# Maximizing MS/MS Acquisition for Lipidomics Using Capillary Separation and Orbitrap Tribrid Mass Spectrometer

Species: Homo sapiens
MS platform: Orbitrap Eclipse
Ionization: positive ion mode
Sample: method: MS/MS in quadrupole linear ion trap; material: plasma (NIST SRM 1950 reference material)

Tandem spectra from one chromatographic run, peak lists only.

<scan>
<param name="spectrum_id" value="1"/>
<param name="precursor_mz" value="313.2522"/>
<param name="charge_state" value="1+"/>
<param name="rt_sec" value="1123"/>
<mz>295.198 257.111 240.994 225.048 223.011 175.038 148.972 99.051 95.058 91.103 81.108 71.061 56.987 55.033</mz>
<intensity>2 1 1 3 1 1 42 3 1 100 1 2 6 1</intensity>
</scan>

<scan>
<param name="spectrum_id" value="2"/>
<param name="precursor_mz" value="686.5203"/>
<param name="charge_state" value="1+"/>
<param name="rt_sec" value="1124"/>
<mz>651.435 571.512 549.569 413.293 381.291 361.027 360.009 359.166 358.823 327.243 221.042 184.025 109.103 95.130</mz>
<intensity>11 100 25 9 56 21 12 19 11 77 19 16 15 12</intensity>
</scan>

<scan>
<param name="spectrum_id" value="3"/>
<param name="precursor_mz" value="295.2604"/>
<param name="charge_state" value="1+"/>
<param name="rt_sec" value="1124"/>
<mz>277.190 249.162 239.114 226.978 225.045 221.098 137.058 133.129 109.103 95.048 91.051 85.042 72.977 57.029</mz>
<intensity>7 5 6 16 100 9 5 5 5 7 24 5 23 24</intensity>
</scan>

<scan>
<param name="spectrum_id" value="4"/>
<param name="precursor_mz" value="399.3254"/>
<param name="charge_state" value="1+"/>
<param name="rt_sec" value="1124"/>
<mz>381.278 363.281 353.350 321.114 299.257 199.037 129.038 111.012 101.102 95.127 85.083 83.040 71.037 56.970</mz>
<intensity>52 57 37 40 40 100 46 71 62 34 35 40 58 88</intensity>
</scan>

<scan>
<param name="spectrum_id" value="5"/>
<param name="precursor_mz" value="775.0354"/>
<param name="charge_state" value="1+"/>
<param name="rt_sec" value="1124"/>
<mz>715.012 604.862 541.880 525.892 514.100 512.837 509.930 482.937 467.901 425.890 399.775 355.732 301.205 236.156</mz>
<intensity>56 55 100 33 54 33 98 55 39 88 47 41 48 43</intensity>
</scan>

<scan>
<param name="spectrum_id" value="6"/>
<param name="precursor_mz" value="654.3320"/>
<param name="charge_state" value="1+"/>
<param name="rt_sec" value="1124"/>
<mz>637.368 636.417 583.369 581.929 581.315 580.929 553.994 525.187 511.820 468.933 284.185 241.111 164.848 145.049</mz>
<intensity>75 4 4 4 100 4 5 23 6 4 5 4 5 4</intensity>
</scan>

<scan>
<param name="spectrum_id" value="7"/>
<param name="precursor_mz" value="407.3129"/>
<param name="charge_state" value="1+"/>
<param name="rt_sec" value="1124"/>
<mz>389.226 361.234 351.214 295.164 182.911 164.969 137.017 123.103 109.027 97.064 95.099 71.044 69.031 57.003</mz>
<intensity>18 9 100 21 36 16 73 11 10 10 10 16 10 23</intensity>
</scan>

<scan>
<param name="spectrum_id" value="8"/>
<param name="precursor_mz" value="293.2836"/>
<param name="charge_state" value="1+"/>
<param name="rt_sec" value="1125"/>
<mz>275.096 197.034 148.965 123.057 121.110 111.122 101.024 97.118 95.006 81.100 71.028 68.984 56.979 54.994</mz>
<intensity>11 12 16 100 13 11 44 19 17 16 18 15 25 12</intensity>
</scan>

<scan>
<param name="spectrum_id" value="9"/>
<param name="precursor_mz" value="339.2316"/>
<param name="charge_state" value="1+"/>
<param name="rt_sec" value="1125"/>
<mz>321.297 283.100 135.057 121.148 109.057 97.042 95.038 85.050 83.081 81.051 71.017 69.008 56.974 54.957</mz>
<intensity>7 100 10 13 10 18 16 8 22 12 13 19 35 8</intensity>
</scan>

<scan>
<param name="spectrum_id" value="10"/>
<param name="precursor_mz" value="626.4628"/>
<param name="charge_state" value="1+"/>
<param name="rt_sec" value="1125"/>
<mz>450.434 394.425 368.430 368.019 328.353 311.361 299.020 239.121 225.046 221.121 158.977 123.085 102.108 81.060</mz>
<intensity>2 4 100 4 3 11 1 2 2 2 1 14 3 2</intensity>
</scan>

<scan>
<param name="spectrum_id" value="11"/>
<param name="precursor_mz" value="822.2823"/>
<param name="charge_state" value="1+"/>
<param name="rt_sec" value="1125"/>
<mz>639.388 568.745 568.121 567.707 497.943 489.952 305.182 225.997 184.127 182.112 109.077 95.071 86.109 80.971</mz>
<intensity>5 10 100 31 3 3 5 3 43 3 7 8 5 11</intensity>
</scan>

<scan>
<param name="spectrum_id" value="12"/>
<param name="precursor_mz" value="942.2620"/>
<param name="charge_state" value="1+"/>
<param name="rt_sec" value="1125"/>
<mz>942.262 882.520 868.290 854.307 853.896 840.088 726.042 643.515 601.066 535.140 442.471 301.091 264.938 149.024</mz>
<intensity>21 18 22 100 13 18 11 21 11 11 11 11 9 10</intensity>
</scan>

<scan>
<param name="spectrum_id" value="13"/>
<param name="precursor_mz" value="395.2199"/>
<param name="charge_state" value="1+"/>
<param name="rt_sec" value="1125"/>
<mz>377.293 362.142 349.168 339.282 331.127 313.101 283.219 227.093 188.963 172.963 97.073 95.057 71.096 56.953</mz>
<intensity>17 11 15 100 29 32 40 23 9 13 13 9 9 26</intensity>
</scan>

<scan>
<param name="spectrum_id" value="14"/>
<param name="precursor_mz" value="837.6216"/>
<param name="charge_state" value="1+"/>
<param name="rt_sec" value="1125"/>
<mz>654.606 623.529 366.276 340.308 301.155 298.088 283.153 216.022 202.194 184.051 123.117 95.095 93.048 81.008</mz>
<intensity>5 26 12 100 7 6 9 39 10 39 16 6 5 7</intensity>
</scan>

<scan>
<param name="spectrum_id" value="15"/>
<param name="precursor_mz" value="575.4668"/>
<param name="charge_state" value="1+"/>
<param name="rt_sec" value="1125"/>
<mz>557.423 539.625 539.234 516.434 501.436 461.314 457.386 427.303 389.252 319.254 104.071 97.118 83.040 81.068</mz>
<intensity>100 17 19 50 22 15 22 14 22 14 19 14 22 19</intensity>
</scan>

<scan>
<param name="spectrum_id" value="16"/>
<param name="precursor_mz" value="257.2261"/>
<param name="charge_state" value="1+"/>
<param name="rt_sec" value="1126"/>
<mz>239.206 201.101 173.019 159.108 147.105 145.139 133.098 109.073 95.019 83.106 71.088 68.970 57.031 54.908</mz>
<intensity>13 31 9 9 14 9 18 10 12 11 14 16 100 14</intensity>
</scan>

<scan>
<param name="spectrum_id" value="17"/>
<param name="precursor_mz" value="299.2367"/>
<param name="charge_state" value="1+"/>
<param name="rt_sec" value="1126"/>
<mz>281.129 243.059 211.177 187.090 109.078 97.123 95.029 85.042 83.086 81.009 71.044 69.066 56.981 54.983</mz>
<intensity>73 38 23 29 36 37 46 29 42 39 43 41 100 23</intensity>
</scan>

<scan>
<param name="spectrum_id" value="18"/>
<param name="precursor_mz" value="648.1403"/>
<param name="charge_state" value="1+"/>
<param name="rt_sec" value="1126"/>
<mz>394.330 364.076 199.044 188.163 184.026 170.067 166.216 152.111 144.095 127.097 109.129 85.060 83.094 66.925</mz>
<intensity>6 4 8 21 11 58 6 12 11 8 100 4 6 37</intensity>
</scan>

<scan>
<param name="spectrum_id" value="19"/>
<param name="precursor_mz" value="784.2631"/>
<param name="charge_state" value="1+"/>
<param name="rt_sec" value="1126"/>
<mz>310.273 306.087 292.221 288.167 267.245 262.158 185.197 184.113 109.087 97.052 95.014 86.108 83.065 81.075</mz>
<intensity>9 5 4 2 10 3 2 100 4 3 3 5 2 4</intensity>
</scan>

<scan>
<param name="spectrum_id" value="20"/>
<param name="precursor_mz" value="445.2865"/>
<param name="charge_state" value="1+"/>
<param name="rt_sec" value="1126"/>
<mz>389.231 358.912 333.173 277.070 233.241 204.104 203.104 187.065 185.133 149.066 144.979 91.088 73.091 57.065</mz>
<intensity>100 65 53 39 38 55 86 35 26 15 15 15 15 29</intensity>
</scan>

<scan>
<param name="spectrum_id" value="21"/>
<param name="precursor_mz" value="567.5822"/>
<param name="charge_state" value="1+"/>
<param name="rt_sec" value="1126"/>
<mz>550.266 533.392 515.451 509.257 497.406 368.338 285.161 284.345 184.124 147.055 142.095 133.154 123.095 119.101</mz>
<intensity>14 12 14 18 9 12 61 77 100 9 9 9 15 10</intensity>
</scan>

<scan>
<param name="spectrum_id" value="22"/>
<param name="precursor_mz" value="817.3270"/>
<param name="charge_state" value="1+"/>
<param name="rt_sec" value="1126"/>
<mz>553.025 314.153 299.959 240.230 222.210 196.189 184.086 130.055 109.073 100.101 95.078 86.061 83.036 80.989</mz>
<intensity>13 13 18 27 13 14 100 19 42 22 41 70 14 32</intensity>
</scan>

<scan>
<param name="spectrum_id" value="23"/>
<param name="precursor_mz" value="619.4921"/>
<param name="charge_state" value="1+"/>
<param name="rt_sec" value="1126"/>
<mz>602.424 584.616 539.007 511.848 503.320 496.994 454.660 412.794 340.260 339.312 185.044 183.982 118.098 86.002</mz>
<intensity>12 6 6 19 5 8 7 5 54 46 12 100 9 7</intensity>
</scan>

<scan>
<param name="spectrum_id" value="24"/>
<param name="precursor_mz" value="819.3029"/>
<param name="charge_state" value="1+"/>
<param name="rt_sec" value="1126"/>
<mz>801.342 368.374 340.222 299.117 295.292 281.318 280.035 267.255 197.154 184.056 109.079 97.057 86.054 82.949</mz>
<intensity>16 100 21 21 30 20 19 24 18 92 33 40 22 16</intensity>
</scan>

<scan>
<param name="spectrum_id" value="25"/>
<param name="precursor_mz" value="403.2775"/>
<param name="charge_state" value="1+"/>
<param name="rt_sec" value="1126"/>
<mz>403.275 385.265 347.193 301.178 296.189 291.107 240.001 235.118 226.043 225.107 171.112 125.109 99.046 56.929</mz>
<intensity>74 7 91 8 8 100 7 47 8 8 5 5 11 12</intensity>
</scan>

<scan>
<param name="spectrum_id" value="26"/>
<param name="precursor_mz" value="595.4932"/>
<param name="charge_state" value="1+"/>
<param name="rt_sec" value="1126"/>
<mz>577.511 559.527 539.321 483.309 482.308 454.326 435.387 405.372 391.369 333.190 279.249 189.051 96.999 95.071</mz>
<intensity>20 58 61 100 36 59 20 24 22 29 27 17 15 21</intensity>
</scan>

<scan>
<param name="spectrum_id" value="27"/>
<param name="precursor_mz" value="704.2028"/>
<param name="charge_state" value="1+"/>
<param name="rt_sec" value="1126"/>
<mz>664.315 490.810 489.895 227.046 226.090 209.179 208.131 185.119 184.077 123.129 110.022 108.990 95.067 80.919</mz>
<intensity>22 13 15 23 25 49 34 21 100 24 14 17 25 13</intensity>
</scan>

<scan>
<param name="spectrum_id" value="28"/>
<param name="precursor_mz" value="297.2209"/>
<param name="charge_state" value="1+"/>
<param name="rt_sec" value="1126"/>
<mz>279.189 241.102 227.044 223.076 213.052 133.109 97.085 95.083 83.055 81.065 71.071 69.041 57.012 54.927</mz>
<intensity>69 99 35 36 15 43 22 24 17 16 22 25 100 18</intensity>
</scan>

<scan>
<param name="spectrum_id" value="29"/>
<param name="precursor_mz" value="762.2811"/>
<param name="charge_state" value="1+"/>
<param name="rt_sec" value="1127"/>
<mz>744.295 534.010 490.046 284.199 283.305 266.235 240.233 184.003 111.142 97.118 85.078 83.010 74.037 69.031</mz>
<intensity>44 57 100 17 10 31 30 21 9 17 7 15 5 12</intensity>
</scan>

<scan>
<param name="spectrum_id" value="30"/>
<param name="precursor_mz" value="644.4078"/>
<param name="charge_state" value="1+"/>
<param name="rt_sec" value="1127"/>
<mz>644.410 549.434 503.330 481.298 447.297 403.226 391.297 388.070 347.216 339.275 313.281 184.019 142.071 133.079</mz>
<intensity>54 28 68 9 85 14 61 8 20 100 9 16 12 8</intensity>
</scan>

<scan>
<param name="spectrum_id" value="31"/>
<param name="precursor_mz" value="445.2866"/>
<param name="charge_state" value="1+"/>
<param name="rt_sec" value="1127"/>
<mz>390.316 389.258 360.035 334.134 333.147 278.109 277.155 234.220 233.176 203.117 188.098 187.097 99.056 57.015</mz>
<intensity>100 14 15 45 17 16 14 42 31 13 26 52 14 22</intensity>
</scan>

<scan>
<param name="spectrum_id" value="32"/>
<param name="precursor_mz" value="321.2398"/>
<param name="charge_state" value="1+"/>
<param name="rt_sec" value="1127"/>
<mz>303.239 265.097 149.027 123.128 120.964 111.078 109.125 98.910 97.057 95.082 83.050 81.060 69.054 56.960</mz>
<intensity>80 48 41 52 44 48 72 61 63 100 59 51 41 73</intensity>
</scan>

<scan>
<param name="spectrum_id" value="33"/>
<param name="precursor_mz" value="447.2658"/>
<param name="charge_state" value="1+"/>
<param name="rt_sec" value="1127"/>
<mz>429.247 391.269 390.197 385.264 347.213 335.159 329.184 291.107 279.101 235.107 233.234 189.061 149.005 57.018</mz>
<intensity>6 100 6 6 30 39 9 20 15 7 34 32 12 30</intensity>
</scan>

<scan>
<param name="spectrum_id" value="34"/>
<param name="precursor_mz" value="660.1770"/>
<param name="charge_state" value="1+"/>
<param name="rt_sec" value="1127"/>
<mz>625.490 534.035 508.800 497.329 493.902 490.128 313.255 183.958 182.109 156.107 97.112 83.067 74.029 69.045</mz>
<intensity>7 31 11 9 9 100 8 9 16 13 17 35 9 9</intensity>
</scan>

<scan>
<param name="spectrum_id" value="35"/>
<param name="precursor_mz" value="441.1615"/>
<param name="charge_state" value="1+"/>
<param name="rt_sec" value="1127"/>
<mz>385.252 381.350 355.217 339.261 329.187 311.202 299.187 283.115 243.102 227.125 159.018 147.086 98.984 56.962</mz>
<intensity>100 17 19 17 29 15 41 16 11 12 13 11 26 36</intensity>
</scan>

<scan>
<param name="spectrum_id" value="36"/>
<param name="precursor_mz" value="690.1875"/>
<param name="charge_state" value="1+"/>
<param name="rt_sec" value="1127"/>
<mz>592.630 230.251 212.190 194.175 184.026 168.137 151.085 109.059 100.089 95.091 83.068 81.109 68.997 66.962</mz>
<intensity>9 16 80 50 53 12 16 35 9 100 16 27 7 13</intensity>
</scan>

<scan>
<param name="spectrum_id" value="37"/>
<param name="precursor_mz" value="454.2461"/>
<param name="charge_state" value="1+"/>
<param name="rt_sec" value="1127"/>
<mz>436.241 341.380 340.292 313.277 311.127 309.202 217.072 215.925 202.990 199.049 188.988 185.020 174.942 171.055</mz>
<intensity>25 100 33 69 63 29 33 28 35 48 75 70 34 35</intensity>
</scan>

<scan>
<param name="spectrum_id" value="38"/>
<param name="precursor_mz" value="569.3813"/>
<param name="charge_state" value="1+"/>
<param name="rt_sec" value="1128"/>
<mz>349.097 331.049 313.150 209.071 199.092 189.013 187.038 185.053 184.044 174.997 173.018 171.018 158.904 142.035</mz>
<intensity>35 97 100 15 14 32 14 18 19 15 45 13 27 14</intensity>
</scan>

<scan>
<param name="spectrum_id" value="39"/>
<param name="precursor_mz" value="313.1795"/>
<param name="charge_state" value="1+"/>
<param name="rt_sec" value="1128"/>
<mz>295.231 257.771 257.107 201.093 189.008 185.032 174.995 173.067 158.986 149.028 131.067 99.082 91.045 69.065</mz>
<intensity>3 3 86 19 3 2 4 3 3 48 2 3 100 3</intensity>
</scan>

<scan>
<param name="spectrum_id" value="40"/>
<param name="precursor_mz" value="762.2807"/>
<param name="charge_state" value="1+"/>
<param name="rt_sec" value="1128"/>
<mz>745.320 535.119 490.985 490.182 285.258 284.278 283.201 267.055 266.335 240.244 184.004 97.111 83.026 68.980</mz>
<intensity>86 25 24 42 42 27 44 31 27 30 100 19 25 36</intensity>
</scan>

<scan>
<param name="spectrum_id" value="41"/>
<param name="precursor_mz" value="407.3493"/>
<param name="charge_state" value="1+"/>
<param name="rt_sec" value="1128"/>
<mz>389.367 379.350 351.231 337.250 323.280 295.241 267.208 239.102 111.095 97.125 95.058 83.103 69.019 56.970</mz>
<intensity>2 2 100 2 3 72 3 19 2 5 2 4 4 26</intensity>
</scan>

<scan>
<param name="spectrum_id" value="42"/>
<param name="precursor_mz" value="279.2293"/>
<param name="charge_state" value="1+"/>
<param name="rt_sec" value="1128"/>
<mz>266.964 225.074 135.088 123.099 109.037 107.053 95.071 83.062 81.052 70.995 68.978 67.008 56.925 54.952</mz>
<intensity>49 42 44 44 52 42 90 84 78 55 95 35 100 39</intensity>
</scan>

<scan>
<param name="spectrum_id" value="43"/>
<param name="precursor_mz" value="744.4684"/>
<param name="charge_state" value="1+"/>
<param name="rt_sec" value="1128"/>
<mz>744.479 534.033 490.017 266.285 240.252 186.051 185.046 184.003 133.030 119.037 111.114 97.104 83.088 68.917</mz>
<intensity>19 21 53 10 11 4 10 92 11 100 9 10 14 7</intensity>
</scan>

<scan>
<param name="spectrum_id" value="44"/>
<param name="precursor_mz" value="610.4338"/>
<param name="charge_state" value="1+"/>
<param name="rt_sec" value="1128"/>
<mz>355.006 354.130 349.049 331.068 313.149 299.054 239.120 189.013 187.050 185.109 184.102 173.010 159.028 73.055</mz>
<intensity>50 9 35 100 97 12 10 12 9 10 30 24 11 9</intensity>
</scan>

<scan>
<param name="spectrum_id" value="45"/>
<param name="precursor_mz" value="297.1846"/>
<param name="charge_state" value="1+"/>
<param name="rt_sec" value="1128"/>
<mz>279.214 241.105 227.094 223.124 213.149 199.110 197.105 185.095 133.081 97.102 95.079 81.089 69.027 56.955</mz>
<intensity>63 100 9 34 9 9 6 6 12 7 10 8 8 77</intensity>
</scan>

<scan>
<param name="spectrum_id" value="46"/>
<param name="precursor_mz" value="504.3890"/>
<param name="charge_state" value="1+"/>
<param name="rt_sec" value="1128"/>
<mz>469.377 448.327 447.301 442.349 404.194 392.258 391.222 386.262 363.362 348.180 347.249 341.320 292.127 56.975</mz>
<intensity>44 82 14 16 28 100 33 12 9 68 34 25 14 16</intensity>
</scan>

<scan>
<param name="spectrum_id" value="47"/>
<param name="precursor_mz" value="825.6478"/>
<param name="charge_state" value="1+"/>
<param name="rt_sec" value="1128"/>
<mz>349.158 331.184 313.145 209.042 194.992 189.019 186.987 184.948 184.013 176.975 174.997 173.023 170.976 158.953</mz>
<intensity>33 100 98 12 16 20 15 16 31 9 11 26 11 20</intensity>
</scan>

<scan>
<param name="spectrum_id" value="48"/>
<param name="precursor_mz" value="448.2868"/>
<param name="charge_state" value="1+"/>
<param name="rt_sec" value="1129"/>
<mz>430.357 392.207 391.259 336.106 335.120 280.047 234.172 233.175 199.199 190.065 189.077 171.117 148.965 133.024</mz>
<intensity>14 100 38 52 17 8 38 31 24 28 43 21 11 12</intensity>
</scan>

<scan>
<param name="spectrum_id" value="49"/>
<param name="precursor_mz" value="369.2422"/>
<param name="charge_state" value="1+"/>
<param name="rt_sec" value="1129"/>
<mz>327.148 313.185 299.004 257.120 215.214 201.130 175.163 167.060 161.159 149.053 147.142 109.133 95.104 57.022</mz>
<intensity>4 100 8 65 4 13 5 6 12 13 13 9 8 76</intensity>
</scan>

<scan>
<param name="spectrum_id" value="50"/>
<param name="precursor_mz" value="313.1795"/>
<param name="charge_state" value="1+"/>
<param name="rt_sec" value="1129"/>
<mz>258.107 257.070 225.093 202.049 201.049 150.029 149.006 92.041 91.038 81.083 71.052 58.017 57.057 55.028</mz>
<intensity>42 12 4 8 5 3 5 6 12 3 1 26 100 4</intensity>
</scan>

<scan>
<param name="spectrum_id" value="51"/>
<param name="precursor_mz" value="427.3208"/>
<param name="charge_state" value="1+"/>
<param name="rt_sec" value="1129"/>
<mz>353.235 297.232 203.083 185.102 167.084 157.080 149.067 139.141 121.131 111.148 97.105 71.048 69.039 57.057</mz>
<intensity>3 3 100 27 3 3 3 32 13 2 3 14 2 10</intensity>
</scan>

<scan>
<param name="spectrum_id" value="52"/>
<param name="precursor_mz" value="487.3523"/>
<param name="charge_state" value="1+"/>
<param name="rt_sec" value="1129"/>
<mz>469.427 431.320 426.270 375.183 346.426 319.187 315.371 272.266 216.121 154.938 121.047 95.058 62.008 56.946</mz>
<intensity>4 9 1 18 100 6 6 2 2 2 1 1 7 1</intensity>
</scan>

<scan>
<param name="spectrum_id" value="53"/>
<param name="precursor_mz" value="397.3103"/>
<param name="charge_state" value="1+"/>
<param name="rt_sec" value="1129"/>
<mz>379.302 341.203 333.082 315.304 314.979 285.250 191.017 175.031 129.049 119.095 109.143 95.050 81.097 57.015</mz>
<intensity>59 100 59 29 39 37 31 43 39 70 34 42 42 48</intensity>
</scan>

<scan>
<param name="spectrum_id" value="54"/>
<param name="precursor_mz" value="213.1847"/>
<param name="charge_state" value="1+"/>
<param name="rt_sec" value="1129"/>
<mz>198.076 195.060 185.063 171.035 156.981 143.101 131.049 127.170 109.096 107.088 81.087 69.093 57.013 55.006</mz>
<intensity>34 13 15 20 23 14 10 13 13 14 11 60 100 15</intensity>
</scan>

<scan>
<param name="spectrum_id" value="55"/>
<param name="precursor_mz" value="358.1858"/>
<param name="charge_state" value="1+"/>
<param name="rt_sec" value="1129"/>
<mz>340.297 269.163 248.225 239.134 225.083 177.117 121.046 109.057 99.057 97.120 83.057 68.995 56.949 54.945</mz>
<intensity>6 13 4 5 5 23 12 4 100 4 5 5 12 9</intensity>
</scan>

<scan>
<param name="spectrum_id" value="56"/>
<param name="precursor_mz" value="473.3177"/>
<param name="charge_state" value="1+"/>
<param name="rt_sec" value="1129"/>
<mz>456.208 455.270 427.214 417.206 416.226 361.222 305.090 285.273 232.102 231.205 202.031 123.123 95.064 56.894</mz>
<intensity>5 4 2 100 1 16 2 1 2 2 1 3 2 1</intensity>
</scan>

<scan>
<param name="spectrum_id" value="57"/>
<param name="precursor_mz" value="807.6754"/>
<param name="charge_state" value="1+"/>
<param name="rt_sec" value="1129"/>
<mz>551.416 331.106 315.119 313.225 295.175 185.015 184.130 86.023 80.961</mz>
<intensity>6 17 2 100 36 7 25 1 1</intensity>
</scan>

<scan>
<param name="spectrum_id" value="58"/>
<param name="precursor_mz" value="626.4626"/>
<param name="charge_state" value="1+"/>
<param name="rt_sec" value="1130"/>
<mz>453.338 370.419 369.399 368.415 355.342 355.001 313.250 311.314 270.236 124.099 123.073 102.130 95.031 81.006</mz>
<intensity>33 100 90 60 12 10 10 9 32 8 22 7 15 8</intensity>
</scan>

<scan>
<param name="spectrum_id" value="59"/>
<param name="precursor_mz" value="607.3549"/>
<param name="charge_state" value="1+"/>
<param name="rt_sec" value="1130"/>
<mz>589.406 551.243 495.288 439.229 383.215 351.318 313.096 299.019 295.149 239.128 224.992 220.980 183.972 149.083</mz>
<intensity>8 39 100 40 12 5 7 5 7 7 10 6 17 4</intensity>
</scan>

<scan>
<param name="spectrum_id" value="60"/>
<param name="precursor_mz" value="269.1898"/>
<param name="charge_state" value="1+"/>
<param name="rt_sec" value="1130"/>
<mz>213.059 185.172 163.066 135.108 123.065 121.067 99.046 95.096 83.101 81.054 71.029 69.030 56.924 54.956</mz>
<intensity>64 9 8 7 6 8 100 18 11 12 9 12 69 36</intensity>
</scan>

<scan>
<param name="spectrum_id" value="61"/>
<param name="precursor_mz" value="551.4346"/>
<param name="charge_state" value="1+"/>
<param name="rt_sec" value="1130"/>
<mz>551.433 492.368 346.326 331.097 313.155 295.228 239.974 239.102 225.080 222.042 221.083 146.984 104.121 86.037</mz>
<intensity>41 100 7 10 77 28 7 9 5 5 6 11 57 8</intensity>
</scan>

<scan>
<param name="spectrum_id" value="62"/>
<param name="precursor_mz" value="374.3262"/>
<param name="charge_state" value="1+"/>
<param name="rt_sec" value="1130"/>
<mz>356.293 339.222 332.070 265.241 213.217 145.132 127.099 111.116 109.116 95.100 83.042 81.080 69.064 57.033</mz>
<intensity>6 8 5 8 100 6 8 5 7 4 4 6 13 11</intensity>
</scan>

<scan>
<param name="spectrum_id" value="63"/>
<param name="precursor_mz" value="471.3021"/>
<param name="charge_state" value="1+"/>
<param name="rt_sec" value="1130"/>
<mz>454.238 453.422 417.217 415.243 414.811 359.202 311.169 303.108 184.081 131.101 105.040 97.133 74.982 56.973</mz>
<intensity>10 2 1 100 4 53 2 3 2 2 2 1 1 9</intensity>
</scan>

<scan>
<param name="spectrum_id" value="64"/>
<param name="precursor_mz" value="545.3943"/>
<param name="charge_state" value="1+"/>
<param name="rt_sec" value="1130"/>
<mz>527.394 513.377 489.342 486.265 457.264 433.221 401.183 362.219 258.054 185.030 183.984 105.070 104.106 86.020</mz>
<intensity>23 2 5 11 5 3 4 2 2 4 100 5 82 6</intensity>
</scan>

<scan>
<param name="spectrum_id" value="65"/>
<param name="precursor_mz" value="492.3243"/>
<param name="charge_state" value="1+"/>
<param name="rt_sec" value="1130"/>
<mz>475.318 474.322 419.230 363.881 363.190 346.316 307.091 159.001 146.978 140.971 102.133 84.974 71.078 57.062</mz>
<intensity>17 4 58 3 100 4 13 8 3 18 8 4 3 3</intensity>
</scan>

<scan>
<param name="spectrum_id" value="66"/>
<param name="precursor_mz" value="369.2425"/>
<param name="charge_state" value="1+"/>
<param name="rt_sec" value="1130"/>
<mz>314.213 313.231 300.080 258.117 257.065 202.100 201.073 167.051 150.048 149.072 147.110 95.079 58.007 56.961</mz>
<intensity>100 19 9 46 26 9 7 6 6 11 6 6 18 73</intensity>
</scan>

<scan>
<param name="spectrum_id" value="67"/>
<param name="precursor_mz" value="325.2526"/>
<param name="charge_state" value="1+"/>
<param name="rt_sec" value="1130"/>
<mz>325.256 283.232 269.194 255.200 227.183 219.185 213.169 211.081 149.048 121.078 97.057 95.070 69.009 57.041</mz>
<intensity>100 4 60 4 4 5 37 6 5 4 4 8 5 43</intensity>
</scan>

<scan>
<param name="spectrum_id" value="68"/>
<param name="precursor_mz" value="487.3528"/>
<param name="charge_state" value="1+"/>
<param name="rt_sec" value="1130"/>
<mz>471.373 453.354 432.273 431.293 415.254 376.194 375.093 347.414 341.261 320.016 319.198 119.087 74.038 56.969</mz>
<intensity>27 25 69 9 11 100 35 69 27 15 15 10 21 10</intensity>
</scan>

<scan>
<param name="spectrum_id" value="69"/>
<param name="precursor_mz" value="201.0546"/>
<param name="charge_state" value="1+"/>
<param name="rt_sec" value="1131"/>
<mz>183.996 183.057 173.061 157.068 155.066 145.115 133.144 131.083 129.092 117.143 114.154 105.088 69.060 54.958</mz>
<intensity>3 100 57 4 81 35 3 11 4 14 19 4 6 3</intensity>
</scan>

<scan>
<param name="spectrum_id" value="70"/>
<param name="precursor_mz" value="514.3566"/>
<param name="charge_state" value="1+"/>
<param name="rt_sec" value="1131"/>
<mz>417.390 231.050 184.073 151.005 125.072 111.093 100.133 97.128 88.056 85.051 83.053 71.054 68.958 56.988</mz>
<intensity>63 22 4 100 6 12 7 8 18 4 8 7 4 7</intensity>
</scan>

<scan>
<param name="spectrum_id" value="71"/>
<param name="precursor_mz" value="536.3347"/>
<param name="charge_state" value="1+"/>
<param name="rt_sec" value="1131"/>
<mz>518.334 503.093 414.934 395.316 359.005 344.959 299.096 281.084 280.223 239.048 184.038 167.034 149.095 104.101</mz>
<intensity>14 8 31 11 10 13 100 18 7 7 40 13 17 43</intensity>
</scan>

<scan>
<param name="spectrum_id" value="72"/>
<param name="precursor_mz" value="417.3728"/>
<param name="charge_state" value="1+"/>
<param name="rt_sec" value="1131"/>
<mz>399.269 361.120 151.060 148.968 121.101 120.083 119.045 111.093 97.110 85.039 83.101 71.045 69.025 56.969</mz>
<intensity>6 5 100 5 3 6 13 8 10 5 11 7 9 7</intensity>
</scan>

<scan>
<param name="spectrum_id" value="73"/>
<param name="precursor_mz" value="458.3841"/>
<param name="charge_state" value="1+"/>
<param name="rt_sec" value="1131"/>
<mz>402.247 381.343 346.223 315.176 203.105 199.216 185.110 181.065 159.068 153.054 127.099 109.091 71.056 56.951</mz>
<intensity>60 33 16 15 52 31 18 59 15 27 100 23 14 14</intensity>
</scan>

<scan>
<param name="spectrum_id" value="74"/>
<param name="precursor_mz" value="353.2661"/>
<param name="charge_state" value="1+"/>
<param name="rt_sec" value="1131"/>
<mz>335.275 325.285 297.196 296.207 279.221 269.252 241.113 239.189 223.161 213.112 185.077 123.100 95.098 57.043</mz>
<intensity>14 2 67 2 20 3 100 2 8 3 2 3 2 58</intensity>
</scan>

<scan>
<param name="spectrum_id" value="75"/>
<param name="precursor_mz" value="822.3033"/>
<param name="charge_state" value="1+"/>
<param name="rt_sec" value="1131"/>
<mz>567.884 489.987 310.165 308.254 290.297 184.152 168.066 140.052 138.095 128.087 97.107 95.034 85.031 81.093</mz>
<intensity>39 33 17 25 13 100 64 53 10 12 11 38 13 14</intensity>
</scan>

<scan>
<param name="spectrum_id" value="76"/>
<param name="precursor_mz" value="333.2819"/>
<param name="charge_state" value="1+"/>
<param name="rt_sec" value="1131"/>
<mz>315.244 161.059 149.035 147.039 133.151 123.036 121.099 119.059 97.064 94.954 85.064 81.051 70.975 56.941</mz>
<intensity>82 32 72 32 100 42 34 75 98 71 33 45 54 65</intensity>
</scan>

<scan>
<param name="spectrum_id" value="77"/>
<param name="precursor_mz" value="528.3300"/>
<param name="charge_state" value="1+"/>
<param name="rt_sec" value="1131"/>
<mz>510.420 493.439 475.391 457.338 345.290 339.343 312.117 258.153 229.191 184.057 133.044 108.997 86.022 85.035</mz>
<intensity>20 7 2 2 2 4 2 2 2 100 1 2 4 2</intensity>
</scan>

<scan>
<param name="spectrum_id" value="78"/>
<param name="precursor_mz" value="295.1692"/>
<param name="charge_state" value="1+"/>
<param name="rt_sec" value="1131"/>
<mz>277.183 249.112 239.141 227.033 224.991 221.150 211.124 123.160 95.056 91.021 85.037 73.023 69.027 57.006</mz>
<intensity>8 8 94 15 100 12 14 6 7 22 8 22 6 75</intensity>
</scan>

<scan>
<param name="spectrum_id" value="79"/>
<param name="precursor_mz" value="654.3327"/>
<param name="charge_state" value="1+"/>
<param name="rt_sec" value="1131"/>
<mz>638.327 637.387 582.230 581.250 543.208 526.334 525.959 525.422 487.315 399.227 295.198 133.145 88.958 85.058</mz>
<intensity>100 11 90 24 9 8 7 8 14 12 8 10 9 8</intensity>
</scan>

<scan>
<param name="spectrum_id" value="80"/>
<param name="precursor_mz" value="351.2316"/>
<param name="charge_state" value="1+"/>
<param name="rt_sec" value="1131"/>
<mz>296.150 295.232 240.079 239.106 123.019 109.057 99.048 96.037 95.133 81.112 71.016 68.994 57.986 57.022</mz>
<intensity>100 21 26 12 3 4 24 7 4 4 3 3 7 35</intensity>
</scan>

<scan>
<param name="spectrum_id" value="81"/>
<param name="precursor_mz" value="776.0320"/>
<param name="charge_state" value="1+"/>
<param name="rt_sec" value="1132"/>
<mz>715.839 578.942 542.766 514.851 511.031 468.863 426.709 298.292 280.149 255.292 254.317 252.246 238.229 184.065</mz>
<intensity>50 38 34 50 53 60 31 56 38 34 37 36 100 35</intensity>
</scan>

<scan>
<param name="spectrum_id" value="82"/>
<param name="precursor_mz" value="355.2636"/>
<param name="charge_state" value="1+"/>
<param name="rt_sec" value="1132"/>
<mz>285.058 239.196 123.128 109.085 97.133 95.066 91.112 85.069 83.116 80.989 73.032 71.008 68.985 57.026</mz>
<intensity>66 26 24 42 31 67 39 42 40 37 41 67 24 100</intensity>
</scan>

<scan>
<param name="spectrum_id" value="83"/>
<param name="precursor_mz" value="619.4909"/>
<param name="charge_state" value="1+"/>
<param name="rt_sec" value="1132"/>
<mz>601.472 583.432 363.177 339.259 338.830 337.199 184.101 123.132 86.027</mz>
<intensity>5 1 3 100 2 4 88 2 2</intensity>
</scan>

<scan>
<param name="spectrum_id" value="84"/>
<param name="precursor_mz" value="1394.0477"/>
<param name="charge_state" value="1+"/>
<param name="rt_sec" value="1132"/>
<mz>1183.165 1134.624 994.348 899.827 882.110 881.591 881.179 756.596 605.348 519.628 427.303 339.888 299.099 290.167</mz>
<intensity>4 4 4 4 13 100 13 4 9 5 5 4 3 5</intensity>
</scan>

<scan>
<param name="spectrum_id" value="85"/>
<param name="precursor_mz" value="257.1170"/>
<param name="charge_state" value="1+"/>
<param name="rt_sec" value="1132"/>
<mz>203.129 185.132 175.031 161.058 135.046 123.063 110.993 109.150 107.068 105.026 83.042 81.089 58.002 56.999</mz>
<intensity>25 10 15 9 10 18 12 11 10 10 11 8 39 100</intensity>
</scan>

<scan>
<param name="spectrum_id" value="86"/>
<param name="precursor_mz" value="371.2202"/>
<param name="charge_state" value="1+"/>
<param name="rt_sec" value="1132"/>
<mz>354.993 315.196 301.053 285.019 269.044 259.052 146.979 129.008 110.992 101.090 91.037 73.037 71.092 56.982</mz>
<intensity>23 17 13 72 14 10 42 100 86 51 44 46 29 36</intensity>
</scan>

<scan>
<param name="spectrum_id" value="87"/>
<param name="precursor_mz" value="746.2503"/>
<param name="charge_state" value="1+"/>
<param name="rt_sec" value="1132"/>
<mz>513.946 498.891 414.737 282.223 268.085 239.052 185.103 183.981 109.099 97.042 95.118 85.014 83.073 81.057</mz>
<intensity>10 7 6 62 24 11 10 100 8 6 15 7 6 15</intensity>
</scan>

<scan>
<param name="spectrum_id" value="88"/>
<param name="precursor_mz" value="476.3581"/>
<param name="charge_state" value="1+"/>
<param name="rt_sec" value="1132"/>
<mz>381.293 369.158 364.201 363.178 339.300 308.154 307.147 299.070 295.138 239.072 225.078 221.115 149.047 117.124</mz>
<intensity>100 9 41 16 20 14 9 11 10 14 12 9 8 24</intensity>
</scan>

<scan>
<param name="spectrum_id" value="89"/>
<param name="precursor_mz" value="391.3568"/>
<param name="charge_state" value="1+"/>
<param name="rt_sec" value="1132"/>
<mz>167.037 149.068 71.223 57.205</mz>
<intensity>16 100 22 14</intensity>
</scan>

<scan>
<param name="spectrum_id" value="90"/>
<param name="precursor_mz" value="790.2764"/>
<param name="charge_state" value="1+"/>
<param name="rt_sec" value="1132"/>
<mz>756.565 326.295 312.188 308.319 290.254 282.298 280.297 266.222 183.956 182.121 126.031 109.130 86.076 81.087</mz>
<intensity>5 20 3 11 9 5 37 3 100 3 3 4 5 4</intensity>
</scan>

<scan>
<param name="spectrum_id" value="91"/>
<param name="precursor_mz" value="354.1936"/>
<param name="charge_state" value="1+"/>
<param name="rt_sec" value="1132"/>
<mz>336.258 298.189 297.225 280.212 242.130 241.100 189.089 175.043 173.013 159.045 95.087 83.067 68.985 56.943</mz>
<intensity>53 98 39 23 100 71 31 23 37 27 25 22 35 98</intensity>
</scan>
